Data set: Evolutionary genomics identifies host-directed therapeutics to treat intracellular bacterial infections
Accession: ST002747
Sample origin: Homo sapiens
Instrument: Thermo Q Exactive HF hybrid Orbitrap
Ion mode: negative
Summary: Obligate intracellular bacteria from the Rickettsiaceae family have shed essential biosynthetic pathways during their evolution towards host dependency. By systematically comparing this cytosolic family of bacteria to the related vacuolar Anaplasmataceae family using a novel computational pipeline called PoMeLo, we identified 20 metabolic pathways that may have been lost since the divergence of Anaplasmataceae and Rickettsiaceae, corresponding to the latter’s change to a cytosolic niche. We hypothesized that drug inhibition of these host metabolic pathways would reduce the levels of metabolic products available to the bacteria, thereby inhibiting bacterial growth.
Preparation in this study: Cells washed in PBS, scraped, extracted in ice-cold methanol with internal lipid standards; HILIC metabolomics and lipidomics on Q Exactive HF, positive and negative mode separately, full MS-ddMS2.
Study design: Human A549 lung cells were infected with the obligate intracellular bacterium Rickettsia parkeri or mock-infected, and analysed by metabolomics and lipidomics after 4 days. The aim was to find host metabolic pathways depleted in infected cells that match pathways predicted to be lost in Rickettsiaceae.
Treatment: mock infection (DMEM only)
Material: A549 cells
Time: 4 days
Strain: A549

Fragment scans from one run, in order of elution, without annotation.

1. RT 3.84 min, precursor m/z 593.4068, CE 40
• 301.796 — 100
• 94.019 — 29
• 222.058 — 27
• 164.215 — 25
• 219.909 — 25
• 233.019 — 23
• 100.963 — 22

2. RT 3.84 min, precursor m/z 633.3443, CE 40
• 61.987 — 100
• 484.324 — 6
• 191.226 — 6
• 314.760 — 5
• 106.063 — 5
• 102.893 — 5
• 138.031 — 5

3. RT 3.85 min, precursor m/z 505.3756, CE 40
• 59.013 — 100
• 301.776 — 8
• 445.350 — 8
• 352.598 — 3
• 201.297 — 3
• 127.492 — 3
• 64.683 — 3
• 56.881 — 3
• 54.606 — 2

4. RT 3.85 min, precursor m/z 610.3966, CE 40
• 61.987 — 100
• 301.812 — 20
• 301.771 — 11
• 116.839 — 7
• 207.068 — 7
• 103.026 — 7
• 162.996 — 6
• 51.007 — 6

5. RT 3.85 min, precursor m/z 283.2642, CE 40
• 283.264 — 100
• 283.338 — 1

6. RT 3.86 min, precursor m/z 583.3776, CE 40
• 301.811 — 100
• 301.769 — 89
• 391.234 — 43
• 118.888 — 39
• 395.900 — 37
• 339.991 — 37
• 316.891 — 36
• 60.919 — 33

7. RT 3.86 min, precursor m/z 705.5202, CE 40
• 78.958 — 100
• 631.485 — 66
• 168.042 — 33
• 59.013 — 17
• 227.202 — 9
• 480.306 — 6
• 53.915 — 6

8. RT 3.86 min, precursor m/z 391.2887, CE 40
• 59.013 — 100
• 301.774 — 3
• 301.814 — 2
• 331.267 — 2

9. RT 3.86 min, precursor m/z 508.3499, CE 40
• 61.987 — 100
• 301.789 — 27
• 195.219 — 15
• 343.415 — 14
• 127.056 — 12

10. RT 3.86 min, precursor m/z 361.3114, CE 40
• 361.311 — 100
• 301.803 — 4
• 307.502 — 4
• 81.267 — 4
• 55.436 — 3
• 245.661 — 3
• 112.794 — 3
• 73.652 — 3
• 76.222 — 3

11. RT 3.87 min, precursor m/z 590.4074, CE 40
• 365.341 — 100
• 301.769 — 73
• 60.310 — 72

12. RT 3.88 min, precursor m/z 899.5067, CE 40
• 78.958 — 100
• 899.518 — 46
• 301.801 — 44
• 171.006 — 39
• 279.233 — 36
• 817.516 — 34
• 281.251 — 33
• 253.220 — 28
• 183.843 — 25
